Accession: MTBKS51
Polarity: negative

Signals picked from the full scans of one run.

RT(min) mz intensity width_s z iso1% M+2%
4.61 372.040 3.2e1 4 - - -
4.61 613.120 2.9e1 5 - - -
4.61 646.154 1.7e1 4 - - -
4.62 414.083 3.3e1 3 - - -
4.62 778.260 2.4e1 8 - - -
4.62 985.324 1.0e1 5 - - -
4.63 919.287 1.8e1 3 - - -
4.63 117.928 1.4e1 3 - - -
4.63 990.342 2.5e1 3 - - -
4.64 1028.285 1.9e1 3 - - -
4.64 619.119 1.5e1 5 - - -
4.65 633.267 5.2e1 5 1 37 -
4.66 137.008 4.8e1 32 - - -
4.66 729.236 2.3e1 6 - - -
4.66 492.096 1.7e1 12 - - -
4.66 651.246 1.5e1 7 - - -
4.66 102.946 1.3e1 5 - - -
4.66 983.303 1.1e1 5 - - -
4.66 1014.337 9.1e0 3 - - -
4.67 691.276 1.2e1 5 - - -
4.68 921.304 1.9e1 3 - - -
4.68 748.220 1.4e1 4 - - -
4.68 747.252 1.9e1 5 - - -
4.68 183.014 1.9e1 6 - - -
4.68 117.929 1.2e1 5 - - -
4.69 608.154 3.1e1 5 - - -
4.69 1003.345 1.4e1 5 - - -
4.70 620.117 5.6e1 3 - - -
4.70 777.255 4.1e1 7 - - -
4.70 419.130 4.0e1 3 - - -
4.70 360.154 3.8e1 5 - - -
4.70 557.184 2.4e1 4 - - -
4.70 518.059 1.6e1 3 - - -
4.71 602.206 1.7e1 2 - - -
4.71 872.334 1.6e1 3 - - -
4.72 797.275 6.4e1 4 - - -
4.72 510.182 6.1e1 5 - - -
4.72 777.241 4.2e1 5 - - -
4.72 306.076 2.6e1 3 - - -
4.72 134.987 9.1e0 5 - - -
4.73 102.946 1.3e1 4 - - -
4.74 454.014 6.7e1 3 - - -
4.74 925.276 1.3e1 4 - - -
4.74 555.213 4.5e1 6 - - -
4.74 269.103 4.3e1 3 - - -
4.74 161.043 3.4e1 3 - - -
4.74 719.293 1.9e1 3 - - -
4.75 477.054 4.0e1 5 - - -
4.77 137.009 4.7e1 26 - - -
4.77 586.203 2.8e1 4 - - -
4.77 793.292 9.6e0 5 - - -
4.78 807.271 6.3e1 5 - - -
4.79 812.176 4.4e1 4 - - -
4.79 977.269 3.2e1 6 - - -
4.79 419.147 1.1e1 5 - - -
4.80 453.111 5.0e1 3 - - -
4.80 371.110 4.5e1 4 - - -
4.80 558.069 3.0e1 4 - - -
4.80 101.023 2.8e1 4 - - -
4.80 457.086 2.5e1 3 - - -
4.80 161.044 2.1e1 5 - - -
4.80 448.059 1.9e1 5 - - -
4.80 780.283 1.3e1 4 - - -
4.81 535.166 3.9e1 7 - - -
4.81 856.304 3.8e1 5 - - -
4.81 539.338 3.2e1 5 - - -
4.81 455.114 2.9e1 4 - - -
4.81 447.052 2.5e1 3 - - -
4.81 642.085 2.1e1 4 - - -
4.81 527.099 1.5e1 4 - - -
4.81 523.209 1.3e1 5 - - -
4.83 345.107 5.3e1 3 - - -
4.83 761.252 2.6e1 5 - - -
4.84 701.207 4.1e1 4 - - -
4.84 808.264 2.8e1 7 - - -
4.84 1017.360 2.2e1 4 - - -
4.85 415.196 5.3e1 3 - - -
4.85 372.039 2.8e1 4 - - -
4.85 183.014 2.1e1 10 - - -
4.85 771.196 8.1e0 5 - - -
4.86 510.062 6.4e1 4 - - -
4.86 854.272 1.8e1 3 - - -
4.88 479.997 2.1e1 3 - - -
4.88 949.280 1.6e1 4 - - -
4.88 953.276 1.0e1 5 - - -
4.89 745.055 3.2e1 4 - - -
4.89 194.055 1.6e1 9 - - -
4.90 1057.166 6.5e1 4 - - -
4.90 506.125 3.9e1 4 - - -
4.90 741.060 6.9e1 4 - - -
4.90 1359.303 6.5e1 2 - - -
4.90 1078.149 2.4e1 5 - - -
4.90 115.918 1.9e1 9 - - -
4.90 358.130 1.7e1 8 - - -
4.90 664.116 1.7e1 3 - - -
4.91 238.048 6.1e1 5 - - -
4.91 1076.134 5.9e1 4 - - -
4.91 355.062 4.6e1 4 - - -
4.91 1093.287 4.3e1 5 - - -
4.91 372.049 3.8e1 2 - - -
4.91 135.046 3.8e1 5 - - -
4.91 1408.170 3.4e1 4 - - -
4.91 1068.138 3.3e1 3 - - -
4.91 152.048 3.2e1 4 - - -
4.91 1806.172 3.0e1 3 - - -
4.91 224.435 2.8e1 4 - - -
4.91 700.111 2.7e1 2 - - -
4.91 121.029 2.2e1 9 - - -
4.91 684.232 2.0e1 4 - - -
4.91 889.296 1.5e1 4 - - -
4.92 116.927 6.8e1 35 - - -
4.92 549.116 4.0e1 9 - - -
4.92 697.125 3.9e1 3 - - -
4.92 715.082 3.1e1 4 - - -
4.92 420.990 2.9e1 3 - - -
4.92 1254.447 1.2e1 3 - - -
4.93 342.108 6.9e1 3 - - -
4.93 203.072 5.1e1 4 - - -
4.93 740.059 4.6e1 7 - - -
4.93 433.114 3.9e1 6 - - -
4.93 477.057 3.5e1 4 - - -
4.93 135.016 2.9e1 4 - - -
4.93 419.128 2.6e1 6 - - -
4.93 693.128 2.1e1 3 - - -
4.93 667.161 2.0e1 3 - - -
4.94 768.021 4.5e1 3 - - -
4.94 777.066 3.6e1 6 - - -
4.94 710.118 2.4e1 7 - - -
4.95 823.297 5.4e1 5 - - -
4.95 770.048 1.9e1 5 - - -
4.96 307.164 6.9e1 4 - - -
4.96 455.997 6.6e1 3 - - -
4.96 577.152 5.7e1 4 - - -
4.96 763.286 4.6e1 4 - - -
4.96 825.300 3.2e1 4 - - -
4.96 537.325 1.7e1 2 - - -
4.96 465.935 4.5e1 7 - - -
4.96 653.172 3.5e1 3 - - -
4.96 780.033 2.0e1 5 - - -
4.97 885.045 4.1e1 4 - - -
4.97 740.048 4.0e1 4 - - -
4.97 1103.356 2.8e1 4 - - -
4.97 944.343 2.5e1 6 - - -
4.98 421.986 7.2e1 8 - - -
4.98 1126.047 4.2e1 2 1 65 -
4.98 180.075 3.9e1 4 - - -
4.98 723.136 3.8e1 6 - - -
4.98 713.147 1.8e1 5 - - -
4.99 526.002 7.2e1 4 - - -
4.99 1041.157 5.5e1 4 - - -
4.99 729.062 5.3e1 5 - - -
4.99 116.006 4.4e1 5 - - -
4.99 595.120 2.8e1 5 - - -
4.99 153.051 2.1e1 4 - - -
4.99 151.040 2.0e1 9 - - -
5.00 819.225 5.8e1 6 - - -
5.00 739.053 3.3e1 7 - - -
5.00 617.038 2.8e1 5 - - -
5.00 1096.104 2.5e1 4 - - -
5.00 490.956 1.9e1 6 - - -
5.00 469.196 1.7e1 3 - - -
5.00 785.984 1.5e1 5 - - -
5.01 716.034 5.3e1 4 - - -
5.01 203.068 3.9e1 7 - - -
5.01 1125.055 3.0e1 4 - - -
5.01 778.047 2.6e1 5 - - -
5.01 231.931 2.3e1 5 - - -
5.01 820.245 2.0e1 5 - - -
5.01 688.090 1.4e1 3 - - -
5.01 696.148 4.7e1 4 - - -
5.01 725.119 2.8e1 4 - - -
5.01 349.001 2.2e1 4 - - -
5.02 342.111 5.2e1 5 - - -
5.02 143.950 3.0e1 5 - - -
5.02 187.941 2.8e1 3 - - -
5.02 769.032 2.1e1 6 - - -
5.02 501.905 2.0e1 4 - - -
5.02 804.003 1.7e1 5 - - -
5.03 1174.213 6.2e1 3 - - -
5.03 858.118 3.4e1 2 - - -
5.03 777.056 3.4e1 3 - - -
5.03 845.240 2.8e1 6 - - -
5.03 715.079 2.6e1 4 - - -
5.03 209.043 1.9e1 2 - - -
5.03 777.269 1.1e1 3 - - -
5.04 615.202 3.4e1 5 - - -
5.04 766.008 2.6e1 2 - - -
5.05 565.007 1.8e1 4 - - -
5.06 390.121 4.1e1 6 - - -
5.06 372.047 3.1e1 5 - - -
5.07 716.258 3.0e1 3 - - -
5.07 571.253 4.4e1 5 - - -
5.07 619.090 3.2e1 4 - - -
5.07 347.177 1.9e1 4 - - -
5.07 709.128 1.4e1 6 - - -
5.07 955.326 1.2e1 6 - - -
5.08 571.246 4.7e1 5 - - -
5.08 753.218 4.4e1 9 - - -
5.09 674.228 1.6e1 5 - - -
5.09 501.155 1.2e1 3 - - -
5.10 505.128 5.9e1 6 - - -
5.10 359.143 2.1e1 3 - - -
5.10 518.142 2.0e1 4 - - -
5.10 1033.313 1.1e1 3 - - -
5.10 103.922 1.0e1 3 - - -
5.11 807.264 6.1e1 5 - - -
5.11 163.038 4.7e1 4 - - -
5.11 428.105 3.7e1 4 - - -
5.11 331.894 1.5e1 2 - - -
5.11 102.951 1.3e1 4 - - -
5.11 708.117 1.2e1 4 - - -
5.12 763.287 2.3e1 6 - - -
5.12 824.276 1.8e1 2 - - -
5.12 183.019 1.2e1 3 - - -
5.13 791.270 4.1e1 6 1 73 -
5.13 536.311 1.6e1 9 - - -
5.13 645.202 1.4e1 5 - - -
5.14 409.183 6.9e1 3 - - -
5.14 418.100 5.8e1 3 - - -
5.14 657.109 3.9e1 4 - - -
5.14 537.317 3.3e1 4 - - -
5.14 943.336 1.4e1 9 - - -
5.14 658.141 1.0e1 4 - - -
5.14 307.172 1.0e1 8 - - -
5.15 367.172 4.5e1 2 - - -
5.15 514.107 3.1e1 5 - - -
5.15 122.062 2.8e1 4 - - -
5.15 146.941 8.1e0 4 - - -
5.16 301.115 3.4e1 4 - - -
5.16 372.039 2.1e1 5 - - -
5.16 136.072 1.9e1 3 - - -
5.16 779.277 1.5e1 3 - - -
5.17 518.126 1.0e1 5 - - -
5.17 685.225 9.9e0 4 - - -
5.18 679.142 5.6e1 6 - - -
5.18 823.293 3.7e1 4 - - -
5.18 503.142 1.7e1 4 - - -
5.18 1051.341 1.1e1 6 - - -
5.18 809.290 1.9e1 4 - - -
5.18 699.125 1.6e1 6 - - -
5.18 983.370 1.2e1 4 - - -
5.19 137.007 5.0e1 23 - - -
5.19 371.111 3.6e1 5 - - -
5.19 249.134 3.4e1 5 - - -
5.19 822.305 2.8e1 3 - - -
5.19 701.076 2.2e1 3 - - -
5.19 134.018 8.1e0 4 - - -
5.20 533.159 6.6e1 5 - - -
5.20 353.096 4.9e1 4 1 27 -
5.20 731.032 4.2e1 5 - - -
5.20 434.046 2.8e1 3 - - -
5.21 452.089 7.1e1 4 - - -
5.21 514.112 4.6e1 9 - - -
5.21 823.285 4.2e1 12 - - -
5.21 249.131 2.9e1 4 - - -
5.21 341.106 2.4e1 7 - - -
5.21 189.015 2.3e1 6 - - -
5.21 577.142 2.2e1 9 - - -
5.21 101.022 1.6e1 4 - - -
5.21 847.278 1.1e1 4 - - -
5.22 178.973 8.1e0 4 - - -
5.23 415.192 6.9e1 8 - - -
5.23 649.233 3.1e1 5 - - -
5.23 492.070 2.1e1 5 - - -
5.23 729.217 1.1e1 3 - - -
5.23 995.333 6.1e1 4 - - -
5.23 776.231 2.7e1 6 - - -
5.24 855.318 2.1e1 4 - - -
5.24 715.239 1.9e1 4 - - -
5.24 163.035 1.3e1 4 - - -
5.25 825.317 2.3e1 4 - - -
5.25 732.056 1.7e1 9 - - -
5.25 732.219 1.3e1 5 - - -
5.25 583.206 1.1e1 4 - - -
5.25 577.308 7.3e0 3 - - -
5.26 616.217 1.8e1 3 - - -
5.27 385.150 5.5e1 5 - - -
5.27 753.215 4.6e1 8 - - -
5.27 554.066 2.2e1 4 - - -
5.28 763.265 4.4e1 5 - - -
5.29 533.019 5.4e1 6 - - -
5.29 807.295 5.2e1 9 - - -
5.29 1238.335 3.2e1 2 - - -
5.29 1270.377 3.1e1 4 - - -
5.29 417.115 2.7e1 3 - - -
5.29 981.102 6.4e1 4 - - -
5.29 557.011 4.0e1 4 - - -
5.29 941.186 3.9e1 3 - - -
5.30 970.249 7.2e1 3 1 54 -
5.30 845.225 4.3e1 5 - - -
5.30 504.062 3.9e1 4 - - -
5.30 518.008 3.6e1 4 - - -
5.30 983.100 3.3e1 3 - - -
5.30 248.848 3.1e1 3 - - -
5.30 447.048 1.3e1 5 - - -
5.30 848.221 1.2e1 4 - - -
5.31 515.002 4.5e1 5 - - -
5.31 994.077 3.4e1 4 - - -
5.32 290.980 2.3e1 3 - - -
5.32 322.023 2.2e1 3 - - -
5.32 746.293 2.2e1 6 - - -
5.32 183.011 1.4e1 9 - - -
5.33 1244.401 5.0e1 3 - - -
5.33 1245.349 3.5e1 3 - - -
5.34 601.224 3.4e1 5 - - -
5.34 535.146 2.7e1 6 - - -
5.34 730.037 2.5e1 13 - - -
5.34 577.000 2.5e1 5 - - -
5.34 415.194 4.1e1 5 - - -
5.34 372.038 2.3e1 7 - - -
5.34 953.315 1.5e1 3 - - -
5.35 875.247 5.7e1 6 - - -
5.36 797.283 3.8e1 4 - - -
5.36 558.207 3.1e1 5 - - -
5.36 589.265 1.4e1 5 - - -
5.36 711.122 1.1e1 3 - - -
5.37 678.139 6.8e1 4 - - -
5.37 558.214 3.6e1 6 - - -
5.37 537.319 1.9e1 6 - - -
5.37 809.276 1.8e1 4 - - -
5.38 795.291 2.7e1 5 - - -
5.38 919.293 1.8e1 5 - - -
5.38 954.345 1.0e1 5 - - -
5.39 102.947 1.9e1 7 - - -
5.39 445.120 1.2e1 4 - - -
5.39 743.284 1.2e1 4 - - -
5.40 869.309 3.4e1 6 1 50 -
5.40 503.167 1.4e1 5 - - -
5.40 563.145 1.1e1 5 - - -
5.41 484.064 4.9e1 6 - - -
5.41 479.084 4.1e1 8 - - -
5.41 795.273 3.1e1 5 - - -
5.41 969.363 1.2e1 4 - - -
5.41 162.981 1.0e1 4 - - -
5.41 1003.332 7.1e0 3 - - -
5.42 179.102 5.4e1 7 - - -
5.42 428.102 2.3e1 5 - - -
5.42 680.133 1.7e1 6 - - -
5.42 135.116 1.3e1 4 - - -
5.42 103.919 1.2e1 3 - - -
5.42 113.022 6.1e0 5 - - -
5.43 800.217 1.2e1 4 - - -
5.43 247.057 1.2e1 5 - - -
5.43 657.106 1.1e1 5 - - -
5.44 690.073 5.1e1 5 - - -
5.44 594.166 4.8e1 6 - - -
5.44 599.057 2.0e1 5 - - -
5.44 372.037 2.0e1 3 - - -
5.44 662.116 1.3e1 4 - - -
5.44 923.341 1.2e1 3 - - -
5.44 579.333 1.0e1 6 - - -
5.45 681.360 7.0e1 7 1 30 -
5.45 133.014 3.5e1 11 - - -
5.45 223.055 6.1e1 3 - - -
5.45 692.087 3.2e1 4 - - -
5.45 573.151 3.1e1 6 - - -
5.45 735.112 1.3e1 5 - - -
5.46 599.238 1.7e1 4 - - -
5.46 1237.291 1.3e1 4 - - -
5.47 535.302 5.6e1 6 - - -
5.47 875.263 2.6e1 3 - - -
5.47 683.375 2.0e1 7 - - -
5.47 661.251 1.6e1 4 - - -
5.47 841.309 1.5e1 3 - - -
5.47 100.933 1.0e1 5 - - -
5.48 223.062 6.2e1 4 - - -
5.48 679.139 3.6e1 5 - - -
5.48 711.110 8.2e0 5 - - -
5.49 162.987 8.1e0 4 - - -
5.50 419.132 2.8e1 5 - - -
5.50 842.298 1.7e1 4 - - -
5.50 125.097 1.5e1 6 - - -
5.51 579.318 2.0e1 4 - - -
5.51 183.012 1.7e1 9 - - -
5.51 699.256 1.4e1 4 - - -
5.51 678.132 4.6e1 4 - - -
5.51 133.009 3.4e1 6 - - -
5.52 825.319 4.3e1 5 - - -
5.52 385.148 2.4e1 4 - - -
5.52 187.095 2.3e1 5 - - -
5.52 839.300 1.7e1 4 - - -
5.52 791.250 1.6e1 2 - - -
5.52 665.123 1.1e1 3 - - -
5.52 401.120 9.1e0 4 - - -
5.52 951.280 8.1e0 4 - - -
5.52 115.000 7.1e0 7 - - -
5.53 179.102 1.6e1 4 - - -
5.54 501.161 5.2e1 4 - - -
5.54 851.285 2.8e1 4 - - -
5.54 852.307 1.5e1 4 - - -
5.54 162.981 9.1e0 4 - - -
5.55 257.127 5.8e1 6 - - -
5.55 536.316 2.0e1 3 - - -
5.55 701.066 8.1e0 3 - - -
5.56 825.304 4.3e1 7 - - -
5.56 223.057 4.1e1 5 - - -
5.56 958.312 1.2e1 4 - - -
5.58 758.214 3.3e1 5 - - -
5.58 761.264 2.1e1 8 - - -
5.58 730.048 2.0e1 5 - - -
